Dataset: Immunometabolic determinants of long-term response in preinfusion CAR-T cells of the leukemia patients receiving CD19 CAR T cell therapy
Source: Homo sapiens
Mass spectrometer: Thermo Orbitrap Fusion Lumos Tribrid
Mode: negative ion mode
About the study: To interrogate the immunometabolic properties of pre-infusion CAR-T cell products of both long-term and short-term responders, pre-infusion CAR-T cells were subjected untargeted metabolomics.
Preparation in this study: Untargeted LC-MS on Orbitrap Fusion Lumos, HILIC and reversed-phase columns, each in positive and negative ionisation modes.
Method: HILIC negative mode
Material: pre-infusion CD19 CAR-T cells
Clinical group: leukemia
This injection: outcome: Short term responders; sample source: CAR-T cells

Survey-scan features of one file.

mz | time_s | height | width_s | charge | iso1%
723.2030 | 543 | 1.1e5 | 6 | 1 | 25
201.3519 | 543 | 9.5e4 | 8 | - | -
89.8136 | 543 | 7.7e4 | 7 | - | -
739.1621 | 543 | 6.7e4 | 4 | - | -
497.0377 | 543 | 6.5e4 | 5 | - | -
673.0169 | 543 | 6.3e4 | 5 | - | -
176.0283 | 543 | 5.0e4 | 9 | - | -
213.1506 | 543 | 4.5e4 | 4 | - | -
279.3760 | 543 | 3.8e4 | 19 | - | -
639.1183 | 543 | 3.3e4 | 3 | - | -
355.0889 | 543 | 3.1e5 | 4 | 1 | 17
201.6848 | 543 | 3.0e5 | 2 | - | -
439.1073 | 543 | 3.0e5 | 5 | 1 | 17
73.0295 | 543 | 2.6e5 | 12 | - | -
287.9943 | 543 | 2.4e5 | 55 | 1 | 15
597.0224 | 543 | 2.4e5 | 7 | 1 | 13
103.0038 | 543 | 2.0e5 | 2 | - | -
173.0092 | 543 | 1.8e5 | 35 | - | -
94.9807 | 543 | 1.7e5 | 7 | - | -
175.0249 | 543 | 1.6e5 | 4 | - | -
617.1344 | 543 | 1.5e5 | 5 | 1 | 20
89.2759 | 543 | 1.4e5 | 5 | - | -
575.0400 | 543 | 1.3e5 | 6 | - | -
99.0088 | 543 | 1.1e5 | 16 | - | -
89.2777 | 543 | 1.1e5 | 5 | - | -
577.0036 | 543 | 8.4e4 | 5 | - | -
399.0603 | 543 | 7.4e4 | 6 | - | -
498.1233 | 543 | 5.2e4 | 5 | - | -
493.0309 | 543 | 3.8e4 | 3 | - | -
177.0351 | 543 | 3.6e4 | 4 | - | -
126.9050 | 543 | 3.4e4 | 9 | - | -
154.9984 | 543 | 3.3e4 | 7 | - | -
71.0139 | 543 | 3.3e4 | 7 | - | -
557.0044 | 543 | 3.1e4 | 5 | - | -
457.0285 | 543 | 3.0e4 | 2 | - | -
510.9999 | 543 | 2.8e4 | 8 | - | -
202.0995 | 544 | 2.5e5 | 12 | - | -
114.0197 | 544 | 1.2e5 | 28 | - | -
411.0231 | 544 | 5.4e4 | 5 | - | -
88.0483 | 544 | 3.2e4 | 8 | - | -
647.1447 | 544 | 2.8e4 | 2 | - | -
178.2918 | 545 | 1.4e5 | 6 | - | -
520.1053 | 545 | 5.3e4 | 5 | - | -
136.9647 | 545 | 5.2e4 | 7 | - | -
499.0445 | 545 | 4.5e4 | 7 | - | -
606.9780 | 545 | 4.1e4 | 5 | - | -
509.0002 | 545 | 4.0e4 | 7 | - | -
158.9390 | 545 | 3.8e4 | 6 | - | -
413.0246 | 545 | 3.5e4 | 5 | - | -
129.0558 | 545 | 1.9e5 | 28 | - | -
289.0331 | 545 | 1.9e5 | 8 | - | -
201.6818 | 545 | 1.8e5 | 4 | - | -
191.0097 | 545 | 1.0e5 | 34 | - | -
310.9576 | 545 | 8.5e4 | 3 | - | -
202.1186 | 545 | 4.8e4 | 7 | - | -
214.9423 | 545 | 4.3e4 | 4 | - | -
461.0784 | 545 | 4.2e4 | 9 | - | -
580.0467 | 545 | 2.8e4 | 5 | - | -
116.0255 | 546 | 2.0e5 | 5 | - | -
232.9523 | 546 | 1.3e5 | 5 | - | -
201.3524 | 546 | 7.9e4 | 5 | - | -
252.9521 | 546 | 7.8e4 | 4 | - | -
312.9191 | 546 | 5.0e4 | 5 | - | -
196.9510 | 546 | 4.5e4 | 12 | - | -
131.0827 | 546 | 7.0e4 | 11 | - | -
89.0213 | 546 | 4.1e4 | 28 | - | -
293.0633 | 546 | 4.1e4 | 5 | - | -
237.9887 | 548 | 1.9e5 | 17 | - | -
290.9678 | 548 | 1.2e5 | 5 | - | -
259.9705 | 548 | 1.3e5 | 13 | - | -
302.5339 | 548 | 5.9e4 | 2 | - | -
191.0332 | 548 | 4.6e4 | 34 | - | -
222.0149 | 548 | 4.5e4 | 30 | - | -
236.9780 | 548 | 4.4e4 | 7 | - | -
219.9777 | 548 | 3.4e4 | 9 | - | -
229.0122 | 548 | 3.0e4 | 9 | - | -
184.9857 | 549 | 2.4e5 | 8 | - | -
119.0170 | 549 | 2.4e5 | 22 | - | -
201.6860 | 549 | 1.0e5 | 5 | - | -
145.0983 | 549 | 9.0e4 | 5 | - | -
194.9366 | 549 | 5.3e4 | 5 | - | -
317.0579 | 549 | 3.4e4 | 6 | - | -
628.0573 | 549 | 1.2e5 | 4 | 1 | 16
191.0302 | 549 | 1.1e5 | 32 | - | -
202.4756 | 549 | 8.5e4 | 11 | - | -
195.0555 | 549 | 8.5e4 | 32 | - | -
726.0356 | 549 | 5.8e4 | 3 | - | -
218.0310 | 549 | 2.9e4 | 3 | - | -
113.0213 | 550 | 2.4e5 | 4 | - | -
87.0088 | 550 | 2.4e5 | 81 | - | -
202.1056 | 550 | 7.7e4 | 4 | - | -
244.1417 | 550 | 5.4e4 | 5 | - | -
467.0355 | 550 | 4.8e4 | 6 | - | -
379.9297 | 550 | 4.1e4 | 12 | - | -
565.0122 | 550 | 3.9e4 | 3 | - | -
374.8463 | 550 | 3.3e4 | 9 | - | -
116.0254 | 550 | 1.8e5 | 5 | - | -
91.0302 | 550 | 1.3e5 | 4 | - | -
98.9738 | 550 | 7.7e4 | 6 | - | -
363.0350 | 550 | 7.1e4 | 4 | - | -
260.0258 | 550 | 6.7e4 | 6 | - | -
357.9476 | 550 | 6.1e4 | 13 | - | -
278.9496 | 550 | 5.5e4 | 11 | - | -
444.8199 | 550 | 4.0e4 | 28 | - | -
112.9993 | 551 | 3.0e5 | 29 | - | -
131.0350 | 551 | 7.9e4 | 3 | - | -
177.0342 | 551 | 5.1e4 | 45 | - | -
409.0757 | 551 | 4.4e4 | 12 | - | -
319.0437 | 551 | 3.1e4 | 10 | - | -
378.0126 | 551 | 2.9e4 | 10 | - | -
613.1409 | 552 | 1.8e5 | 4 | 1 | 22
426.0226 | 552 | 1.7e5 | 13 | - | -
201.0260 | 552 | 1.0e5 | 21 | - | -
434.8643 | 552 | 9.5e4 | 28 | - | -
318.8768 | 552 | 8.1e4 | 13 | - | -
346.8428 | 552 | 6.2e4 | 36 | - | -
240.0511 | 552 | 4.2e4 | 4 | - | -
255.9129 | 552 | 3.4e4 | 11 | - | -
320.0623 | 552 | 2.1e5 | 4 | 1 | 14
128.0354 | 552 | 2.0e5 | 7 | - | -
302.0517 | 552 | 1.5e5 | 4 | 1 | 13
116.9286 | 552 | 1.3e5 | 132 | - | -
312.8911 | 552 | 1.0e5 | 7 | - | -
296.8696 | 552 | 4.9e4 | 11 | - | -
258.9501 | 552 | 4.1e4 | 11 | - | -
294.8807 | 552 | 4.0e4 | 3 | - | -
330.9014 | 552 | 3.8e4 | 8 | - | -
235.9132 | 552 | 3.6e4 | 10 | - | -
532.8413 | 552 | 3.4e4 | 15 | - | -
256.9498 | 552 | 2.9e4 | 23 | - | -
198.9838 | 553 | 2.1e5 | 36 | - | -
129.0558 | 553 | 1.5e5 | 7 | - | -
265.9289 | 553 | 8.0e4 | 14 | - | -
337.0824 | 553 | 6.9e4 | 4 | - | -
89.8135 | 553 | 3.3e4 | 4 | - | -
243.8636 | 553 | 3.2e4 | 12 | - | -
178.9402 | 553 | 3.1e4 | 15 | - | -
232.9023 | 553 | 3.0e4 | 26 | - | -
336.8875 | 553 | 2.9e5 | 33 | - | -
112.9373 | 553 | 7.9e4 | 3 | - | -
201.6814 | 553 | 7.3e4 | 3 | - | -
195.0344 | 553 | 6.1e4 | 32 | - | -
204.0142 | 553 | 4.0e4 | 5 | - | -
554.8231 | 553 | 3.3e4 | 9 | - | -
296.8946 | 553 | 3.0e4 | 11 | - | -
399.9948 | 553 | 2.8e4 | 18 | - | -
129.0194 | 554 | 1.6e5 | 115 | - | -
280.0356 | 554 | 1.5e5 | 20 | - | -
456.8466 | 554 | 7.6e4 | 12 | - | -
196.9768 | 554 | 4.9e4 | 4 | - | -
246.9502 | 554 | 4.1e4 | 10 | - | -
73.0295 | 554 | 2.1e5 | 4 | - | -
195.0534 | 555 | 8.3e4 | 15 | - | -
373.0989 | 555 | 3.4e4 | 5 | - | -
113.0214 | 556 | 2.4e5 | 4 | - | -
124.1220 | 556 | 2.3e5 | 4 | - | -
119.0170 | 556 | 2.3e5 | 5 | - | -
275.0885 | 556 | 1.6e5 | 4 | 1 | 12
195.0585 | 556 | 3.4e4 | 29 | - | -
114.0276 | 556 | 2.8e5 | 6 | - | -
133.0143 | 556 | 2.6e5 | 3 | - | -
168.0432 | 556 | 2.2e5 | 20 | 1 | 6
131.0350 | 556 | 8.8e4 | 10 | - | -
73.0295 | 557 | 2.2e5 | 3 | - | -
121.0296 | 557 | 1.8e5 | 4 | - | -
587.0305 | 557 | 7.1e4 | 4 | - | -
299.0185 | 557 | 5.6e4 | 24 | - | -
685.0075 | 557 | 3.4e4 | 3 | - | -
178.2922 | 557 | 6.9e4 | 4 | - | -
371.0833 | 557 | 3.3e4 | 5 | - | -
116.0255 | 558 | 1.7e5 | 5 | - | -
91.0302 | 558 | 1.3e5 | 6 | - | -
79.9574 | 558 | 1.1e5 | 6 | - | -
252.9423 | 558 | 4.6e4 | 5 | - | -
216.9188 | 558 | 2.9e5 | 5 | - | -
174.9376 | 558 | 2.8e5 | 5 | - | -
115.0401 | 558 | 2.1e5 | 12 | - | -
128.0354 | 558 | 2.0e5 | 11 | - | -
455.0716 | 558 | 1.3e5 | 4 | - | -
216.9093 | 558 | 1.2e5 | 3 | - | -
97.9595 | 558 | 9.7e4 | 4 | - | -
254.9039 | 558 | 9.1e4 | 4 | - | -
98.9643 | 558 | 8.4e4 | 6 | - | -
178.9633 | 558 | 5.8e4 | 4 | - | -
314.8957 | 558 | 5.4e4 | 5 | - | -
196.9237 | 558 | 4.4e4 | 4 | - | -
210.9005 | 558 | 3.6e4 | 4 | - | -
358.8595 | 558 | 2.9e4 | 5 | - | -
202.0899 | 559 | 3.0e5 | 3 | - | -
238.9008 | 559 | 9.2e4 | 6 | - | -
336.8777 | 559 | 7.0e4 | 4 | - | -
294.9934 | 559 | 6.7e4 | 26 | - | -
265.9194 | 559 | 6.5e4 | 6 | - | -
200.9454 | 559 | 4.3e4 | 8 | - | -
402.9951 | 559 | 7.2e4 | 12 | - | -
124.1219 | 560 | 2.2e5 | 2 | - | -
354.0614 | 560 | 7.6e4 | 4 | - | -
85.0044 | 560 | 3.0e5 | 10 | - | -
242.0799 | 560 | 2.4e5 | 21 | - | -
588.0756 | 560 | 5.3e4 | 3 | - | -
114.0197 | 561 | 1.2e5 | 9 | - | -
124.1220 | 561 | 2.2e5 | 2 | - | -
94.9807 | 561 | 1.7e5 | 17 | - | -
113.0214 | 562 | 2.1e5 | 11 | - | -
91.0302 | 562 | 1.4e5 | 4 | - | -
98.9738 | 562 | 5.2e4 | 2 | - | -
96.9659 | 562 | 3.7e4 | 5 | - | -
73.0295 | 563 | 2.2e5 | 7 | - | -
121.0296 | 563 | 2.0e5 | 14 | - | -
119.0171 | 563 | 2.2e5 | 9 | - | -
202.0580 | 563 | 1.1e5 | 3 | - | -
76.9700 | 563 | 3.6e4 | 49 | - | -
519.1570 | 563 | 3.3e4 | 5 | - | -
349.0546 | 563 | 3.3e4 | 5 | - | -
214.9059 | 563 | 3.2e4 | 48 | - | -
202.0303 | 563 | 3.0e4 | 10 | - | -
338.0664 | 564 | 5.7e4 | 3 | - | -
289.1154 | 564 | 4.5e4 | 4 | - | -
239.0165 | 564 | 3.8e4 | 5 | - | -
455.0809 | 564 | 6.0e4 | 12 | - | -
296.0381 | 564 | 5.2e4 | 6 | - | -
505.9883 | 565 | 3.0e4 | 15 | - | -
131.0350 | 565 | 8.4e4 | 4 | - | -
202.0488 | 565 | 5.7e4 | 4 | - | -
299.9580 | 565 | 5.2e4 | 37 | - | -
248.8659 | 565 | 4.5e4 | 37 | - | -
338.9887 | 565 | 3.7e4 | 6 | - | -
286.9451 | 565 | 3.5e4 | 21 | - | -
256.8956 | 565 | 3.4e4 | 23 | - | -
274.9051 | 566 | 3.7e4 | 35 | - | -
73.0295 | 566 | 2.1e5 | 3 | - | -
201.6816 | 566 | 4.7e4 | 4 | - | -
202.0892 | 567 | 2.2e5 | 4 | - | -
91.0302 | 567 | 1.6e5 | 5 | - | -
191.0119 | 567 | 7.2e4 | 16 | - | -
88.0040 | 568 | 2.4e5 | 40 | - | -
131.0350 | 568 | 9.0e4 | 3 | - | -
96.9758 | 568 | 5.5e4 | 13 | - | -
238.9105 | 568 | 5.1e4 | 33 | - | -
292.9458 | 568 | 3.3e4 | 42 | - | -
202.0449 | 569 | 4.2e4 | 13 | - | -
96.9664 | 569 | 3.7e4 | 3 | - | -
174.9542 | 569 | 3.4e4 | 13 | - | -
202.4733 | 569 | 4.9e4 | 3 | - | -
133.0143 | 570 | 2.4e5 | 9 | - | -
124.1220 | 570 | 2.2e5 | 5 | 1 | 7
604.0708 | 570 | 4.6e4 | 3 | - | -
73.0295 | 571 | 2.0e5 | 5 | - | -
113.0214 | 571 | 1.8e5 | 6 | - | -
298.9315 | 571 | 9.2e4 | 24 | - | -
131.0350 | 571 | 7.5e4 | 3 | - | -
178.2920 | 571 | 3.6e4 | 11 | - | -
318.5119 | 572 | 1.2e5 | 4 | - | -
292.8915 | 572 | 6.6e4 | 27 | - | -
78.9616 | 572 | 7.3e4 | 4 | - | -
260.9756 | 572 | 6.8e4 | 39 | - | -
466.8015 | 572 | 4.5e4 | 34 | - | -
638.0320 | 572 | 3.0e4 | 3 | - | -
270.8476 | 573 | 3.7e4 | 20 | - | -
91.0302 | 573 | 1.4e5 | 5 | - | -
128.0354 | 574 | 1.8e5 | 5 | - | -
114.0277 | 574 | 2.3e5 | 9 | - | -
133.0143 | 574 | 2.1e5 | 4 | - | -
98.9738 | 574 | 4.3e4 | 6 | - | -
425.0811 | 574 | 4.0e4 | 4 | - | -
308.8871 | 575 | 5.8e4 | 40 | - | -
202.0489 | 575 | 4.7e4 | 8 | - | -
223.0199 | 575 | 3.4e4 | 103 | - | -
95.0251 | 575 | 1.5e5 | 119 | - | -
91.0302 | 575 | 1.4e5 | 2 | - | -
212.9104 | 575 | 6.4e4 | 42 | - | -
371.0832 | 575 | 6.1e4 | 5 | - | -
330.8694 | 575 | 6.0e4 | 32 | - | -
334.8731 | 575 | 5.7e4 | 22 | - | -
368.8247 | 575 | 5.1e4 | 32 | - | -
310.9022 | 575 | 4.1e4 | 22 | - | -
234.9214 | 575 | 3.1e4 | 31 | - | -
282.9578 | 575 | 2.9e4 | 20 | - | -
111.0200 | 576 | 3.0e5 | 9 | - | -
113.0214 | 576 | 1.6e5 | 5 | - | -
292.9134 | 576 | 1.1e5 | 104 | - | -
131.0350 | 576 | 8.9e4 | 5 | - | -
254.9592 | 576 | 8.2e4 | 36 | - | -
579.0277 | 576 | 6.6e4 | 3 | - | -
96.9761 | 576 | 5.5e4 | 9 | - | -
119.0170 | 577 | 2.2e5 | 55 | - | -
85.0044 | 578 | 3.1e5 | 4 | - | -
73.0295 | 578 | 2.4e5 | 12 | - | -
133.0143 | 578 | 2.3e5 | 3 | - | -
116.0255 | 578 | 1.9e5 | 35 | - | -
91.0302 | 578 | 1.4e5 | 4 | - | -
98.0248 | 578 | 1.4e5 | 11 | - | -
276.9407 | 578 | 3.7e4 | 14 | - | -
392.0726 | 578 | 3.4e4 | 7 | - | -
314.9276 | 578 | 3.2e4 | 21 | - | -
263.9397 | 579 | 3.9e4 | 76 | - | -
98.9739 | 579 | 3.7e4 | 9 | - | -
338.8988 | 579 | 3.3e4 | 23 | - | -
352.8511 | 579 | 3.0e4 | 18 | - | -
299.0062 | 579 | 2.8e4 | 18 | - | -
165.0193 | 580 | 6.4e4 | 98 | - | -
232.9247 | 580 | 2.5e5 | 59 | - | -
256.9611 | 580 | 6.2e4 | 47 | - | -
202.0459 | 580 | 5.7e4 | 9 | - | -
224.9892 | 580 | 4.9e4 | 74 | - | -
233.9242 | 580 | 4.2e4 | 55 | - | -
218.0064 | 580 | 3.8e4 | 21 | - | -
202.4719 | 580 | 3.4e4 | 9 | - | -
173.9576 | 581 | 4.5e4 | 59 | - | -
434.8517 | 581 | 3.8e4 | 9 | - | -
114.0197 | 581 | 1.3e5 | 13 | - | -
91.0302 | 582 | 1.5e5 | 4 | - | -
173.0455 | 582 | 2.9e4 | 39 | - | -
94.9807 | 582 | 1.6e5 | 29 | - | -
95.0251 | 582 | 1.4e5 | 4 | - | -
298.9189 | 582 | 7.7e4 | 25 | - | -
280.9083 | 582 | 5.5e4 | 23 | - | -
196.9947 | 583 | 8.4e4 | 67 | - | -
261.9644 | 583 | 4.2e4 | 20 | - | -
112.9993 | 583 | 3.0e5 | 9 | - | -
121.0296 | 583 | 2.0e5 | 15 | - | -
128.0354 | 583 | 1.9e5 | 6 | - | -
129.0558 | 583 | 1.6e5 | 28 | - | -
236.9922 | 583 | 9.9e4 | 17 | - | -
336.9503 | 583 | 4.2e4 | 19 | - | -
336.8750 | 583 | 2.8e4 | 17 | - | -
88.0040 | 584 | 2.4e5 | 12 | - | -
154.9474 | 584 | 1.1e5 | 53 | - | -
202.0994 | 584 | 1.0e5 | 5 | - | -
208.9344 | 584 | 8.0e4 | 17 | - | -
174.9545 | 584 | 4.1e4 | 39 | - | -
156.0015 | 584 | 3.5e4 | 64 | - | -
210.9311 | 584 | 3.5e4 | 21 | - | -
220.9707 | 584 | 7.1e4 | 19 | - | -
166.9839 | 584 | 3.3e4 | 62 | - | -
276.9370 | 585 | 1.6e5 | 20 | - | -
95.0251 | 585 | 1.4e5 | 3 | - | -
114.0197 | 585 | 1.2e5 | 4 | - | -
231.9784 | 585 | 1.0e5 | 99 | - | -
320.9717 | 585 | 1.0e5 | 12 | 1 | 32
343.0371 | 585 | 8.6e4 | 14 | 1 | 33
202.4737 | 585 | 7.9e4 | 11 | - | -
199.0106 | 585 | 5.0e4 | 14 | - | -
284.0302 | 585 | 4.3e4 | 18 | - | -
262.9606 | 585 | 3.9e4 | 20 | - | -
402.9750 | 585 | 3.9e4 | 11 | - | -
256.9457 | 585 | 3.9e4 | 19 | - | -
285.0260 | 585 | 3.2e4 | 16 | - | -
215.0044 | 585 | 2.8e4 | 18 | - | -
124.1220 | 586 | 2.1e5 | 4 | - | -
156.9984 | 586 | 3.9e4 | 68 | - | -
159.0150 | 586 | 3.4e4 | 17 | - | -
202.0524 | 587 | 5.7e4 | 6 | - | -
202.1086 | 587 | 4.3e4 | 5 | - | -
380.0051 | 587 | 3.7e4 | 13 | - | -
130.9573 | 587 | 3.1e4 | 25 | - | -
342.9663 | 587 | 5.9e4 | 23 | - | -
184.0103 | 587 | 5.9e4 | 17 | - | -
314.8931 | 587 | 5.7e4 | 21 | - | -
381.0019 | 587 | 3.6e4 | 10 | - | -
358.9277 | 587 | 3.1e4 | 16 | - | -
202.0888 | 588 | 2.2e5 | 9 | - | -
254.9484 | 588 | 2.0e5 | 19 | 1 | 24
258.9263 | 588 | 8.7e4 | 20 | - | -
187.0100 | 588 | 7.5e4 | 20 | - | -
359.0147 | 588 | 4.4e4 | 17 | - | -
352.9218 | 588 | 3.8e4 | 20 | - | -
380.9094 | 588 | 3.0e4 | 9 | - | -
256.9373 | 588 | 2.8e4 | 13 | - | -
112.9993 | 588 | 2.7e5 | 2 | - | -
85.0043 | 588 | 2.7e5 | 7 | - | -
260.9631 | 588 | 2.6e5 | 21 | - | -
379.0039 | 588 | 1.0e5 | 13 | - | -
278.9856 | 588 | 4.9e4 | 18 | - | -
365.0314 | 588 | 3.5e4 | 18 | - | -
314.9153 | 588 | 3.4e4 | 14 | - | -
204.0260 | 588 | 3.4e4 | 18 | - | -
178.9602 | 589 | 2.8e5 | 19 | 1 | 10
283.0284 | 589 | 2.5e5 | 20 | - | -
202.0612 | 589 | 2.3e5 | 18 | - | -
124.1219 | 589 | 2.0e5 | 4 | - | -
128.0354 | 589 | 1.9e5 | 4 | - | -
350.9327 | 589 | 3.9e4 | 25 | - | -
292.9039 | 589 | 3.7e4 | 15 | - | -
320.9011 | 589 | 3.1e4 | 14 | - | -
374.9871 | 589 | 2.9e4 | 23 | - | -
112.9993 | 590 | 2.6e5 | 5 | - | -
115.0401 | 590 | 1.9e5 | 10 | 1 | 8
410.9540 | 590 | 4.6e4 | 25 | 1 | 28
240.9788 | 590 | 6.3e4 | 17 | - | -
201.6825 | 591 | 6.3e4 | 14 | - | -
203.0289 | 591 | 5.7e4 | 19 | - | -
96.9725 | 591 | 5.0e4 | 11 | - | -
78.9610 | 591 | 3.7e4 | 5 | - | -
111.0200 | 591 | 3.1e5 | 4 | - | -
133.0142 | 591 | 1.5e5 | 3 | - | -
91.0301 | 592 | 1.4e5 | 3 | - | -
201.0349 | 592 | 3.1e4 | 10 | - | -
129.0557 | 593 | 1.5e5 | 3 | - | -
124.1219 | 593 | 2.1e5 | 6 | - | -
